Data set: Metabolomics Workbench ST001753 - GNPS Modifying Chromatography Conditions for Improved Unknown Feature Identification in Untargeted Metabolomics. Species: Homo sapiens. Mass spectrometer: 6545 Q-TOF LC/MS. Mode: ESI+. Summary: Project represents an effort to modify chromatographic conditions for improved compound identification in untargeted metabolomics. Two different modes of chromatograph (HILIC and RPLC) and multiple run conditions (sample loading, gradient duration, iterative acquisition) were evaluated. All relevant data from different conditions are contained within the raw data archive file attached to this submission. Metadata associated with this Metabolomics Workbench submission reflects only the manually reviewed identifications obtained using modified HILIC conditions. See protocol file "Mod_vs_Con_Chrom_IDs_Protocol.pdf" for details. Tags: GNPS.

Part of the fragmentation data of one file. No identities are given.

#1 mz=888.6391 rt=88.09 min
{184.0725, 515}|{262.2548, 28}|{264.7784, 22}
{327.2241, 39}|{368.3093, 55}|{516.5175, 46}
{528.5151, 88}|{529.5103, 119}|{530.5225, 29}
{546.5216, 1000}|{547.3150, 51}|{547.5205, 69}
{595.4769, 99}|{645.4816, 31}|{730.3935, 44}
{788.7045, 48}|{795.5260, 41}|{806.5645, 49}
{821.5330, 55}|{828.5414, 41}|{829.5121, 106}
{829.7473, 29}|{842.4453, 29}|{870.4941, 53}
{870.5500, 39}|{870.6328, 775}|{871.6135, 139}
{871.6443, 87}|{872.8445, 29}|{888.6290, 192}

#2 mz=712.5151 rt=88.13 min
{64.9774, 59}|{82.0731, 72}|{86.0947, 270}
{117.0873, 194}|{138.0998, 107}|{139.1102, 59}
{166.0184, 66}|{184.0758, 366}|{185.0770, 137}
{187.1461, 49}|{193.1946, 98}|{203.1804, 47}
{204.0816, 43}|{221.1315, 165}|{261.2197, 65}
{285.2406, 201}|{295.1555, 48}|{313.2675, 53}
{328.1478, 67}|{355.2631, 55}|{361.2749, 44}
{428.2385, 137}|{430.2962, 281}|{506.3701, 124}
{516.5199, 39}|{528.4725, 166}|{529.4777, 405}
{530.2792, 85}|{571.4667, 1000}|{572.4774, 125}
{613.8900, 71}|{628.4543, 49}|{644.5898, 43}
{653.4689, 712}|{666.4119, 70}|{704.0160, 162}

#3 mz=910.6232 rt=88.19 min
{184.0702, 142}|{547.0436, 59}|{571.4681, 27}
{727.5721, 15}|{776.5144, 23}|{850.6001, 11}
{881.4241, 21}|{892.6522, 42}|{909.0271, 33}
{910.6199, 1000}

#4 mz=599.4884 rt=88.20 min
{99.0450, 233}|{301.2099, 498}|{301.8046, 25}
{319.2289, 162}|{320.9776, 56}|{321.0728, 46}
{321.2349, 1000}|{321.3533, 408}|{321.6671, 60}
{335.1617, 139}|{337.2665, 223}|{339.2935, 71}
{350.0159, 54}|{431.3435, 31}|{455.3906, 295}
{556.4739, 582}

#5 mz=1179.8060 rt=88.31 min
{86.0955, 47}|{146.9795, 59}|{544.4956, 36}
{563.5183, 31}|{619.4629, 61}|{693.4370, 28}
{737.5417, 34}|{743.4594, 50}|{752.5179, 763}
{753.5236, 225}|{754.5267, 64}|{767.4540, 29}
{775.5721, 25}|{776.5154, 136}|{777.5191, 22}
{802.5333, 1000}|{803.5394, 500}|{804.5477, 34}
{826.5340, 844}|{827.5352, 344}|{828.5355, 46}
{1179.8230, 27}

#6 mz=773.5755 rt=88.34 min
{95.0836, 22}|{184.0722, 1000}|{186.0787, 33}
{223.1459, 21}|{377.2625, 21}|{383.2526, 24}
{590.4791, 35}|{714.4803, 98}|{715.4939, 45}
{725.5573, 22}|{755.6125, 38}

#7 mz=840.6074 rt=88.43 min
{86.0977, 51}|{184.0722, 1000}|{185.0748, 264}
{657.5082, 66}|{706.5726, 30}|{752.4780, 28}
{781.4291, 62}|{782.1558, 37}|{795.4909, 25}
{808.5775, 174}|{822.6161, 498}|{823.5936, 100}
{823.6441, 57}|{824.1267, 48}|{840.6108, 83}

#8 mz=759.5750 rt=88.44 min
{184.0720, 1000}|{184.1291, 33}|{597.4872, 208}
{700.4263, 54}|{759.5721, 27}

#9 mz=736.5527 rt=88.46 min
{68.9383, 199}|{74.0966, 1000}|{74.5515, 194}
{184.0708, 677}

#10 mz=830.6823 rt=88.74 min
{86.0948, 22}|{184.0725, 1000}|{185.0759, 72}
{812.6165, 25}|{830.6824, 218}

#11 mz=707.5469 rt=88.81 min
{86.0976, 23}|{184.0727, 1000}|{185.0761, 176}
{707.5410, 335}

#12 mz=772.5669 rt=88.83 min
{86.0967, 156}|{184.0728, 1000}|{185.0745, 28}
{450.2954, 160}|{479.3329, 240}|{480.4136, 49}
{524.3072, 108}|{573.4656, 25}|{663.3248, 73}
{713.4429, 156}|{740.5536, 187}
